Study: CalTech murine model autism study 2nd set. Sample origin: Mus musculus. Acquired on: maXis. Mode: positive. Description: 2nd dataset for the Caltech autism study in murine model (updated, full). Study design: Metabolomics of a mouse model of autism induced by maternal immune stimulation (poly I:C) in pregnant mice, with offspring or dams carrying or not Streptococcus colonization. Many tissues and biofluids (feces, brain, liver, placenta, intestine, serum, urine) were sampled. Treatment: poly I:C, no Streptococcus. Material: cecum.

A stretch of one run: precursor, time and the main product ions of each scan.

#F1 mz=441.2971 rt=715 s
* 85.1022[60]
* 87.0477[103]
* 101.0768[55]
* 132.9863[60]
* 133.1018[50]
* 137.1342[73]
* 155.0116[63]
* 174.9892[78]
* 189.1667[48]
* 249.1777[68]
* 268.2673[53]
* 285.1322[55]
* 315.1600[85]
* 396.3538[55]
* 400.9976[53]
* 403.7817[58]
* 421.2517[113]
* 423.2610[70]
* 425.3180[63]
* 431.1853[63]
* 439.3941[68]
* 441.3028[999]

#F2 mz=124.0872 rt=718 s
* 115.9690[51]
* 124.0870[999]

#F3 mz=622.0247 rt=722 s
* 117.0896[71]
* 123.1206[74]
* 137.1060[74]
* 185.9465[69]
* 186.1305[85]
* 229.9272[69]
* 274.9290[65]
* 290.9341[67]
* 291.9386[85]
* 317.0570[82]
* 336.9227[67]
* 393.9705[80]
* 413.9759[89]
* 475.9924[98]
* 478.0022[76]
* 524.5035[71]
* 554.6163[71]
* 556.5995[76]
* 619.3645[606]
* 620.3826[85]
* 620.4177[80]
* 622.0289[999]

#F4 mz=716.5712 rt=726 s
* 87.0432[54]
* 252.2694[175]
* 253.2728[51]
* 264.2684[999]
* 265.2708[160]
* 282.2802[124]
* 306.2833[46]
* 506.4911[98]
* 518.4944[206]
* 519.4969[41]
* 520.5022[50]
* 536.5070[227]
* 537.5046[118]
* 577.5212[42]
* 698.5515[322]
* 699.5538[149]

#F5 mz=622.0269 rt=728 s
* 83.0858[60]
* 87.0457[64]
* 164.9235[64]
* 193.0347[66]
* 199.0965[60]
* 208.8982[80]
* 250.0455[58]
* 280.1020[68]
* 312.2951[62]
* 340.3591[64]
* 344.1582[60]
* 477.9875[83]
* 524.4940[97]
* 541.0162[78]
* 558.0193[66]
* 589.3754[64]
* 618.4920[70]
* 619.3679[479]
* 619.4082[186]
* 620.3798[130]
* 620.4418[62]
* 622.0312[999]

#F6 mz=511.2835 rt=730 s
* 95.0863[77]
* 109.1021[52]
* 117.0510[54]
* 142.9384[999]
* 144.9399[129]
* 160.9485[106]
* 177.1699[50]
* 182.0216[79]
* 190.9009[61]
* 218.0651[56]
* 228.2290[59]
* 282.3156[61]
* 285.2427[52]
* 339.3094[56]
* 454.2753[52]
* 471.0946[77]
* 474.7985[61]
* 491.2257[54]
* 493.5569[59]
* 496.4816[83]
* 508.5888[122]
* 511.2869[318]

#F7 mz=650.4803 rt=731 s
* 87.0435[46]
* 117.9576[54]
* 121.1048[43]
* 140.0650[45]
* 142.9385[46]
* 155.0089[57]
* 211.2065[99]
* 231.9445[59]
* 233.9383[86]
* 238.9409[72]
* 254.9597[84]
* 256.9532[107]
* 264.8499[60]
* 285.2374[63]
* 299.2569[64]
* 369.3463[45]
* 509.4537[999]
* 510.4617[464]
* 525.2346[52]
* 647.4321[257]
* 648.4408[112]
* 650.4794[411]

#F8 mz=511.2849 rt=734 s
* 88.0747[44]
* 117.9581[41]
* 142.9387[999]
* 201.1637[49]
* 243.2556[46]
* 282.2881[67]
* 325.1835[41]
* 387.2900[55]
* 442.5311[44]
* 450.3473[70]
* 465.2312[73]
* 465.3932[43]
* 511.2867[160]

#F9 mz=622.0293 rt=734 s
* 137.1026[47]
* 149.1292[50]
* 158.0329[50]
* 171.0497[48]
* 175.1360[47]
* 209.9685[45]
* 247.9274[59]
* 273.1902[48]
* 287.9409[56]
* 329.9549[52]
* 335.2483[47]
* 351.9574[58]
* 362.2250[70]
* 413.9755[164]
* 553.5559[52]
* 571.3954[56]
* 604.1935[50]
* 619.3588[142]
* 619.5056[55]
* 620.3239[52]
* 620.3658[135]
* 622.0315[999]

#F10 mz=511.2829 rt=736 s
* 122.0725[88]
* 133.1022[67]
* 142.9378[999]
* 144.9323[75]
* 196.8695[70]
* 209.0507[127]
* 211.2120[73]
* 229.1927[73]
* 243.1243[70]
* 252.1277[62]
* 269.2513[106]
* 280.9395[104]
* 298.1725[93]
* 317.1397[88]
* 327.0346[78]
* 327.9509[70]
* 454.4263[83]
* 492.5563[93]
* 508.5338[83]
* 508.5829[83]
* 509.2316[83]
* 511.2849[182]

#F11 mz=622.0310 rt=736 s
* 191.9097[57]
* 224.2337[54]
* 265.9958[57]
* 274.9266[56]
* 279.0025[63]
* 329.9235[72]
* 331.9446[74]
* 413.9807[59]
* 455.9937[63]
* 471.3640[61]
* 491.7076[56]
* 506.4915[52]
* 524.5069[172]
* 525.5125[56]
* 539.9921[77]
* 573.3748[66]
* 618.4088[54]
* 619.3140[66]
* 619.3657[276]
* 620.3669[136]
* 620.5211[66]
* 622.0298[999]

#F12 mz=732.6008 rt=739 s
* 87.0454[163]
* 117.0910[219]
* 175.1340[110]
* 184.0724[555]
* 186.1246[96]
* 266.2855[156]
* 284.2927[97]
* 285.2472[66]
* 298.3184[83]
* 313.2722[66]
* 443.3161[69]
* 534.5261[130]
* 552.5324[432]
* 553.5389[260]
* 554.5356[72]
* 570.5447[999]
* 571.5538[434]
* 572.5615[112]
* 688.4046[67]
* 689.4753[66]
* 729.9861[87]
* 730.5124[102]

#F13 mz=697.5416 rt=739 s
* 81.0667[95]
* 142.9277[98]
* 157.1244[129]
* 166.0122[93]
* 195.1461[126]
* 229.0766[129]
* 264.2667[194]
* 265.2657[104]
* 282.2798[188]
* 323.2500[174]
* 339.2788[90]
* 520.4977[177]
* 557.4298[98]
* 561.1926[107]
* 567.3785[98]
* 577.3801[90]
* 683.5754[93]
* 689.3646[112]
* 694.5593[182]
* 695.5194[205]
* 695.9673[239]
* 697.5363[999]

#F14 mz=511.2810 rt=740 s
* 121.0993[115]
* 137.1296[54]
* 142.9381[999]
* 158.0669[56]
* 160.9468[77]
* 165.0667[61]
* 191.9089[77]
* 204.0740[63]
* 241.1827[56]
* 254.1555[59]
* 265.1703[52]
* 265.2551[56]
* 268.1708[52]
* 271.2924[68]
* 282.2807[52]
* 311.3488[52]
* 319.3640[70]
* 356.2654[56]
* 443.3230[82]
* 481.7780[73]
* 509.2167[122]
* 509.3197[115]

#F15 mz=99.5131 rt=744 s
* 88.0039[547]
* 92.9488[410]
* 97.0115[999]

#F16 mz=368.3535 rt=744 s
* 80.9483[71]
* 81.0720[138]
* 121.1018[121]
* 123.0404[100]
* 140.0690[100]
* 175.1438[92]
* 182.1242[117]
* 200.9157[84]
* 215.1056[100]
* 233.1248[100]
* 242.2493[84]
* 279.7972[125]
* 282.3111[519]
* 283.1023[105]
* 283.3123[100]
* 305.6917[146]
* 305.7171[150]
* 326.3394[364]
* 337.7262[121]
* 352.3621[84]
* 366.1468[96]
* 368.3489[999]

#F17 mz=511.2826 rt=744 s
* 87.0453[97]
* 118.0680[133]
* 142.0300[129]
* 142.9375[999]
* 143.9379[142]
* 144.9324[174]
* 160.9505[311]
* 189.9282[97]
* 200.1264[125]
* 216.8930[93]
* 252.1424[121]
* 282.2187[101]
* 283.3139[93]
* 305.0667[97]
* 469.3192[93]
* 471.0886[109]
* 488.7484[125]
* 493.7514[109]
* 508.3429[121]
* 509.0822[97]
* 509.4019[125]
* 511.2808[368]

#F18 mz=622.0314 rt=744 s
* 211.0256[72]
* 212.9175[72]
* 214.0111[60]
* 229.1447[72]
* 249.2604[83]
* 307.9374[90]
* 312.9908[76]
* 317.0640[63]
* 396.9496[69]
* 449.8485[69]
* 477.9940[110]
* 524.4716[72]
* 540.0038[72]
* 564.4922[72]
* 573.3586[116]
* 618.9296[72]
* 619.2947[101]
* 619.3714[426]
* 619.4586[65]
* 619.5222[72]
* 620.3731[161]
* 622.0320[999]

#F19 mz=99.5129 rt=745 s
* 74.9347[157]
* 88.0043[509]
* 97.0093[999]
* 98.0093[343]

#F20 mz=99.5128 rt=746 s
* 74.9384[123]
* 88.0071[302]
* 89.0024[153]
* 99.5136[999]

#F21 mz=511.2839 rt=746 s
* 133.0854[57]
* 142.9397[999]
* 148.0412[78]
* 160.9449[104]
* 177.0927[55]
* 205.0538[62]
* 221.2281[91]
* 255.2684[86]
* 262.1597[83]
* 268.1655[68]
* 283.1753[88]
* 303.8175[62]
* 345.7496[78]
* 360.0581[60]
* 369.3464[78]
* 390.1562[65]
* 492.4816[62]
* 495.5171[83]
* 496.2648[68]
* 497.4885[60]
* 508.4140[83]
* 511.2896[252]

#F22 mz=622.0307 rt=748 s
* 190.9933[74]
* 237.2116[88]
* 248.1771[76]
* 266.2480[65]
* 339.2973[83]
* 366.1177[74]
* 393.9713[86]
* 453.6918[83]
* 504.4832[102]
* 525.5067[120]
* 527.3572[79]
* 540.0002[113]
* 558.0096[81]
* 564.4888[104]
* 565.4902[83]
* 574.3741[102]
* 604.1144[67]
* 618.4721[99]
* 619.3148[90]
* 619.3690[534]
* 619.4831[88]
* 622.0292[999]

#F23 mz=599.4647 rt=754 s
* 81.0720[22]
* 87.0462[25]
* 133.0985[22]
* 166.1261[33]
* 195.0654[29]
* 229.1390[26]
* 230.1542[25]
* 253.1546[25]
* 267.1067[33]
* 311.2860[26]
* 312.3207[42]
* 315.2127[34]
* 328.3334[28]
* 333.2341[25]
* 351.1992[30]
* 467.2060[27]
* 510.9129[24]
* 581.2180[24]
* 583.2952[23]
* 595.5862[23]
* 596.3870[31]
* 599.4658[999]

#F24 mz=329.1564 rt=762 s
* 90.9748[87]
* 121.0613[128]
* 194.8699[73]
* 201.0919[114]
* 207.1003[132]
* 213.1292[160]
* 217.8846[78]
* 219.9637[119]
* 235.8931[78]
* 245.8772[78]
* 263.8475[78]
* 263.8885[137]
* 264.2391[105]
* 281.9026[128]
* 283.1474[100]
* 286.3095[128]
* 305.1845[150]
* 306.0029[91]
* 313.2782[110]
* 327.1782[82]
* 327.2171[87]
* 329.1587[999]

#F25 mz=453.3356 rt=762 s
* 87.0446[32]
* 99.0443[42]
* 104.9924[33]
* 156.9914[42]
* 166.0989[41]
* 187.0061[74]
* 187.0371[743]
* 191.0225[30]
* 203.0303[53]
* 205.0475[66]
* 256.9764[33]
* 354.2044[36]
* 451.8267[33]
* 453.3336[999]

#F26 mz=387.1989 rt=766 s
* 83.0874[63]
* 119.9749[55]
* 125.0220[57]
* 147.1200[68]
* 149.0248[70]
* 204.0704[55]
* 222.8596[55]
* 274.0974[99]
* 281.2213[63]
* 284.8033[78]
* 311.0908[55]
* 339.1337[65]
* 341.2008[224]
* 342.2194[76]
* 352.2065[57]
* 366.3016[55]
* 369.1309[55]
* 369.8557[65]
* 385.1979[63]
* 385.2581[399]
* 385.3050[203]
* 387.2016[999]

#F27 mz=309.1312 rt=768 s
* 80.9501[300]
* 82.9438[106]
* 87.0425[131]
* 90.9741[59]
* 127.0720[106]
* 179.1834[85]
* 184.8838[68]
* 216.9769[80]
* 220.9041[102]
* 249.2719[72]
* 263.1906[93]
* 268.3054[97]
* 269.3000[106]
* 270.2742[76]
* 286.8706[68]
* 292.0978[76]
* 307.1445[119]
* 309.1313[999]

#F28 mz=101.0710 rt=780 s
* 100.5085[135]
* 101.0704[999]
* 101.5088[94]

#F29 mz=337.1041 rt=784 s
* 83.0874[87]
* 185.1922[135]
* 208.1366[71]
* 213.0214[135]
* 235.1709[63]
* 256.1131[79]
* 269.1591[83]
* 294.9742[127]
* 296.8678[147]
* 297.1231[71]
* 308.9102[91]
* 314.0410[52]
* 314.0600[83]
* 317.2979[71]
* 322.1247[59]
* 334.2817[44]
* 335.0882[99]
* 335.1336[71]
* 335.1898[166]
* 335.2516[87]
* 337.1051[999]

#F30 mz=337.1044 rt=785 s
* 135.1560[94]
* 161.0024[83]
* 161.9655[110]
* 175.0562[130]
* 205.1219[98]
* 221.1402[98]
* 262.1375[94]
* 271.0967[98]
* 274.0943[75]
* 292.1671[90]
* 300.1964[106]
* 335.1834[173]
* 335.2156[165]
* 335.2644[51]
* 337.1022[999]

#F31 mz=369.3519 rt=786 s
* 109.1057[71]
* 111.0975[103]
* 119.0881[103]
* 133.0993[114]
* 135.1205[185]
* 147.1165[185]
* 149.1399[68]
* 161.1346[152]
* 163.1032[71]
* 175.1440[131]
* 179.1743[84]
* 201.1602[82]
* 208.9276[87]
* 215.1766[101]
* 273.2633[158]
* 280.1978[68]
* 313.2812[87]
* 329.0042[101]
* 333.7510[106]
* 344.1659[68]
* 345.2554[76]
* 369.3472[999]

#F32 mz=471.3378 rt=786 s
* 103.0431[37]
* 104.9903[103]
* 122.9790[46]
* 133.9729[30]
* 190.0087[31]
* 193.8957[52]
* 217.0477[68]
* 265.2478[33]
* 272.2414[34]
* 283.1760[30]
* 305.0986[54]
* 305.1385[39]
* 329.1228[37]
* 412.3233[46]
* 413.3236[40]
* 430.9498[42]
* 440.2216[33]
* 450.7321[42]
* 468.5264[51]
* 469.2395[54]
* 469.3376[61]
* 471.3328[999]

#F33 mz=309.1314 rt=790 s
* 80.9474[200]
* 112.1124[119]
* 118.0854[143]
* 140.0696[124]
* 171.0080[109]
* 229.0345[105]
* 262.8866[128]
* 267.0337[81]
* 267.1298[76]
* 273.0957[86]
* 291.2487[95]
* 307.1515[95]
* 307.1780[109]
* 309.1347[999]

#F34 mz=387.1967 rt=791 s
* 197.1240[381]
* 218.9167[223]
* 226.9372[210]
* 248.9042[210]
* 304.9830[329]
* 339.3226[223]
* 341.1983[210]
* 341.8706[316]
* 342.1950[223]
* 345.9861[171]
* 369.1949[263]
* 370.3055[276]
* 385.1471[237]
* 385.2059[486]
* 385.2534[999]
* 385.2930[657]

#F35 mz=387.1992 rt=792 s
* 116.0746[53]
* 144.9755[58]
* 160.0344[82]
* 183.2194[55]
* 189.0742[58]
* 202.0300[70]
* 202.9030[60]
* 216.9248[65]
* 233.1538[63]
* 306.2934[65]
* 327.3417[43]
* 329.1353[43]
* 338.2914[75]
* 339.3460[51]
* 341.1923[63]
* 342.1916[48]
* 351.8422[46]
* 352.7877[79]
* 361.9620[82]
* 385.1803[43]
* 385.2610[554]
* 387.2011[999]

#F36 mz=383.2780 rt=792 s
* 82.9303[120]
* 100.0751[94]
* 109.1021[102]
* 154.0197[102]
* 156.9868[94]
* 162.1188[107]
* 164.0250[124]
* 190.8912[111]
* 195.0689[107]
* 215.9314[102]
* 236.0748[85]
* 251.1040[120]
* 283.0742[102]
* 285.8766[81]
* 331.1155[81]
* 336.1776[90]
* 338.3528[132]
* 341.1990[218]
* 345.1953[90]
* 381.1708[171]
* 381.2320[90]
* 383.2733[999]

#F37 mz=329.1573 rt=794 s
* 83.0871[119]
* 125.0193[79]
* 139.1082[87]
* 162.9058[62]
* 186.0405[65]
* 199.0823[68]
* 210.8659[56]
* 225.2150[71]
* 230.8972[62]
* 231.1366[73]
* 235.8955[99]
* 240.8737[90]
* 245.8712[113]
* 263.8899[217]
* 264.8900[68]
* 281.9023[65]
* 282.2761[79]
* 284.8176[113]
* 286.9018[62]
* 303.7540[68]
* 326.9188[65]
* 329.1551[999]

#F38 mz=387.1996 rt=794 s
* 80.9452[103]
* 95.0872[103]
* 122.9810[108]
* 144.9901[103]
* 193.0018[124]
* 201.1710[205]
* 216.9193[76]
* 225.2117[97]
* 252.8765[140]
* 328.9646[178]
* 339.3515[367]
* 340.4235[103]
* 341.1933[421]
* 342.2042[248]
* 342.7659[86]
* 363.8185[157]
* 385.1524[119]
* 385.2569[999]
* 385.2999[76]

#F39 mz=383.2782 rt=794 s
* 87.0430[185]
* 137.1023[66]
* 157.1180[46]
* 169.0168[54]
* 190.8992[91]
* 199.1937[137]
* 208.9465[77]
* 213.1075[74]
* 236.0404[49]
* 269.1153[77]
* 295.1841[71]
* 299.1999[60]
* 302.9962[86]
* 320.8997[68]
* 323.1162[49]
* 338.3448[43]
* 341.1952[54]
* 351.8474[86]
* 365.2147[111]
* 365.3252[63]
* 369.2519[77]
* 383.2758[999]

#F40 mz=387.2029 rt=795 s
* 90.0575[72]
* 111.1158[48]
* 134.9631[36]
* 149.1377[39]
* 155.0403[48]
* 167.0951[52]
* 220.8629[45]
* 270.0753[54]
* 271.0417[41]
* 273.0659[32]
* 285.8239[43]
* 304.1709[86]
* 338.3243[32]
* 339.3398[41]
* 341.1978[120]
* 342.1845[61]
* 355.2433[41]
* 358.8057[52]
* 383.4563[45]
* 385.1761[45]
* 385.2528[349]
* 387.2007[999]

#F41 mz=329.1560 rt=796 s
* 80.0235[768]
* 81.0644[557]
* 98.9833[442]
* 105.0707[519]
* 115.9661[519]
* 117.9608[423]
* 158.9354[365]
* 186.8744[615]
* 194.8674[346]
* 218.9187[576]
* 225.1169[538]
* 263.8897[653]
* 264.8901[749]
* 265.8805[365]
* 279.8991[403]
* 281.9040[615]
* 282.8237[461]
* 282.9072[999]
* 283.1498[423]
* 286.3123[538]
* 286.9079[807]
* 327.3051[403]

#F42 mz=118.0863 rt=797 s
* 82.0637[30]
* 118.0856[999]

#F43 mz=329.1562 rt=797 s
* 90.9718[84]
* 149.0573[66]
* 163.9082[48]
* 186.1641[48]
* 213.8799[57]
* 221.8744[63]
* 230.8852[117]
* 232.1085[63]
* 238.8719[72]
* 244.8575[69]
* 245.8736[54]
* 258.8891[54]
* 263.8918[257]
* 269.0837[63]
* 279.2043[60]
* 279.9088[165]
* 282.9073[105]
* 283.1435[39]
* 321.9178[45]
* 327.2127[96]
* 329.1550[999]

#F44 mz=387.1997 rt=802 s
* 80.9478[108]
* 178.9920[31]
* 183.1794[75]
* 209.2124[70]
* 216.8349[37]
* 224.1981[37]
* 225.2300[47]
* 257.0687[38]
* 296.1430[58]
* 297.2187[52]
* 304.0846[35]
* 327.2019[38]
* 337.1088[33]
* 339.3452[28]
* 341.1919[30]
* 341.2698[59]
* 344.2266[47]
* 345.0089[28]
* 346.2243[66]
* 371.2566[45]
* 385.2590[293]
* 387.2024[999]

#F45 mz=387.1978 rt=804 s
* 80.9502[70]
* 131.0176[48]
* 185.0078[25]
* 200.8837[58]
* 213.2087[41]
* 216.0453[56]
* 229.0760[41]
* 241.0826[43]
* 269.1086[41]
* 320.9938[35]
* 339.3454[56]
* 341.1534[33]
* 341.1902[68]
* 345.1717[41]
* 352.2717[33]
* 359.0637[35]
* 371.1217[43]
* 381.8360[45]
* 385.1942[85]
* 385.2551[381]
* 385.3058[45]
* 387.1990[999]

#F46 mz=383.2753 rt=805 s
* 88.0479[76]
* 149.1373[121]
* 161.1336[49]
* 169.0229[45]
* 235.1312[54]
* 247.2434[43]
* 265.9636[27]
* 267.1237[52]
* 315.3126[47]
* 319.1102[58]
* 327.1484[65]
* 336.1886[67]
* 338.3431[132]
* 339.3557[38]
* 340.8308[36]
* 341.1443[36]
* 355.3687[36]
* 367.1460[49]
* 383.2761[999]

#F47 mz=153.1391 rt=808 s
* 110.0723[113]
* 153.1400[999]

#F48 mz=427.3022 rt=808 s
* 85.1023[49]
* 90.9768[106]
* 135.0855[61]
* 137.0943[71]
* 154.9862[51]
* 158.9956[67]
* 159.1123[51]
* 165.0911[154]
* 198.1151[57]
* 242.2562[53]
* 264.7604[61]
* 285.2801[59]
* 294.0472[61]
* 340.9597[59]
* 424.4433[207]
* 424.4873[136]
* 425.1564[63]
* 425.2831[124]
* 425.3229[55]
* 425.4219[67]
* 425.4579[229]
* 427.3031[999]

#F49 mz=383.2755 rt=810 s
* 80.9493[81]
* 83.0851[156]
* 95.0843[81]
* 123.1193[96]
* 127.0436[74]
* 132.0848[92]
* 161.1267[67]
* 177.0478[120]
* 185.1465[81]
* 204.1991[113]
* 230.2092[149]
* 247.2429[64]
* 267.2832[103]
* 275.2831[64]
* 283.1519[64]
* 297.9520[103]
* 304.3141[60]
* 321.3105[64]
* 338.3367[99]
* 381.1957[85]
* 381.2815[110]
* 383.2744[999]

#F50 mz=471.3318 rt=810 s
* 86.1049[86]
* 95.0747[86]
* 96.0438[68]
* 155.0150[89]
* 162.8836[89]
* 189.1106[71]
* 227.2512[83]
* 240.2332[68]
* 244.2696[113]
* 254.2484[77]
* 272.2859[175]
* 283.1835[77]
* 300.2197[68]
* 375.0116[152]
* 449.0124[80]
* 452.3806[92]
* 456.3609[92]
* 468.4754[348]
* 468.5388[116]
* 469.2418[98]
* 469.4888[172]
* 471.3300[999]

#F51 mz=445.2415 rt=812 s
* 90.9793[60]
* 100.0757[48]
* 108.8850[108]
* 167.0667[54]
* 182.9179[38]
* 207.1680[46]
* 226.8923[33]
* 298.9352[73]
* 301.1135[38]
* 304.1109[33]
* 341.1876[102]
* 399.1155[52]
* 399.2299[48]
* 403.0384[42]
* 403.3688[31]
* 407.2531[63]
* 416.7640[54]
* 427.3415[35]
* 443.2604[167]
* 443.2947[69]
* 443.3315[190]
* 445.2387[999]

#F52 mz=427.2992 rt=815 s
* 190.8954[55]
* 195.0672[48]
* 200.2097[60]
* 214.2243[58]
* 219.1292[131]
* 241.1172[67]
* 242.2481[53]
* 247.7415[83]
* 284.8208[53]
* 319.1200[94]
* 349.2961[58]
* 364.1542[53]
* 375.7456[67]
* 397.3800[53]
* 397.9818[129]
* 402.4010[58]
* 402.9847[58]
* 424.4414[104]
* 425.2794[53]
* 425.3243[166]
* 425.4558[237]
* 427.3051[999]

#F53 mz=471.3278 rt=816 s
* 111.1007[47]
* 112.1238[52]
* 138.9187[77]
* 147.9408[54]
* 153.1274[58]
* 161.0682[49]
* 199.0106[49]
* 201.0409[47]
* 211.0503[60]
* 225.1087[52]
* 242.7763[92]
* 244.2639[165]
* 273.3022[114]
* 389.8813[52]
* 398.2503[84]
* 424.7337[56]
* 429.7324[60]
* 430.3991[82]
* 468.4741[331]
* 468.5376[64]
* 469.4829[266]
* 471.3299[999]

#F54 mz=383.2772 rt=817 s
* 82.9469[69]
* 95.0873[135]
* 99.0812[119]
* 126.1021[111]
* 147.0063[115]
* 151.8085[69]
* 219.2068[69]
* 237.0873[196]
* 259.2477[69]
* 266.0309[131]
* 278.9793[69]
* 282.9637[104]
* 315.0082[88]
* 336.2824[104]
* 338.3436[92]
* 346.7816[61]
* 356.8032[69]
* 359.2656[88]
* 381.0070[111]
* 381.2380[77]
* 381.2812[184]
* 383.2739[999]

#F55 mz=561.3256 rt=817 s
* 82.0783[138]
* 99.0814[85]
* 123.1186[292]
* 135.1161[140]
* 137.1322[85]
* 151.1197[91]
* 163.1128[98]
* 177.1632[103]
* 263.2352[219]
* 282.2755[194]
* 306.2769[107]
* 310.3083[89]
* 525.4677[194]
* 526.4544[87]
* 542.7572[91]
* 543.4113[174]
* 543.4774[843]
* 544.4651[152]
* 545.4828[127]
* 559.3791[999]
* 559.5128[493]
* 561.3270[961]

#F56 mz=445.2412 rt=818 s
* 190.9901[105]
* 205.9887[44]
* 218.1375[78]
* 220.9721[44]
* 223.8842[56]
* 226.9629[78]
* 261.2074[68]
* 277.0457[44]
* 300.2608[49]
* 307.2464[51]
* 313.2645[63]
* 387.1174[54]
* 399.2410[61]
* 400.9268[56]
* 403.2138[78]
* 404.1820[56]
* 442.9426[51]
* 443.2565[144]
* 443.2987[151]
* 443.3335[363]
* 443.4329[78]
* 445.2389[999]

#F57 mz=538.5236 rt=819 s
* 142.9415[53]
* 264.1905[63]
* 264.2687[999]
* 265.2415[48]
* 265.2741[182]
* 282.2803[210]
* 299.3071[88]
* 520.5093[501]
* 521.5138[195]
* 536.5808[51]

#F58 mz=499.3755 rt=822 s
* 80.9509[52]
* 87.0455[69]
* 133.0239[472]
* 155.0147[46]
* 200.1966[46]
* 203.1284[65]
* 244.2674[100]
* 268.2642[52]
* 272.2215[54]
* 272.2917[95]
* 274.2856[52]
* 330.8181[61]
* 346.7938[54]
* 399.2592[67]
* 428.8018[48]
* 437.9476[48]
* 460.9780[50]
* 491.2839[69]
* 496.8314[50]
* 497.3926[82]
* 497.5144[117]
* 499.3735[999]

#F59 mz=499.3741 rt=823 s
* 81.0708[30]
* 132.9893[31]
* 133.0245[348]
* 133.1034[28]
* 243.0700[24]
* 244.2598[66]
* 256.0631[31]
* 296.2891[35]
* 310.9628[37]
* 349.2484[31]
* 353.1362[29]
* 412.3268[34]
* 441.2211[28]
* 456.8929[29]
* 457.2834[28]
* 458.9807[33]
* 466.1804[34]
* 496.8367[27]
* 497.2726[40]
* 497.4109[37]
* 497.5102[39]
* 499.3741[999]

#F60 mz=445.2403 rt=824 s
* 91.0488[40]
* 107.9669[40]
* 123.1112[24]
* 135.0793[44]
* 161.0690[58]
* 207.0599[54]
* 211.2015[33]
* 216.9234[92]
* 227.0170[45]
* 229.1837[31]
* 231.1382[51]
* 277.9114[24]
* 285.0385[42]
* 307.8976[66]
* 353.2349[28]
* 399.2400[84]
* 437.9297[35]
* 443.2155[30]
* 443.2487[37]
* 443.2965[98]
* 443.3323[145]
* 445.2433[999]
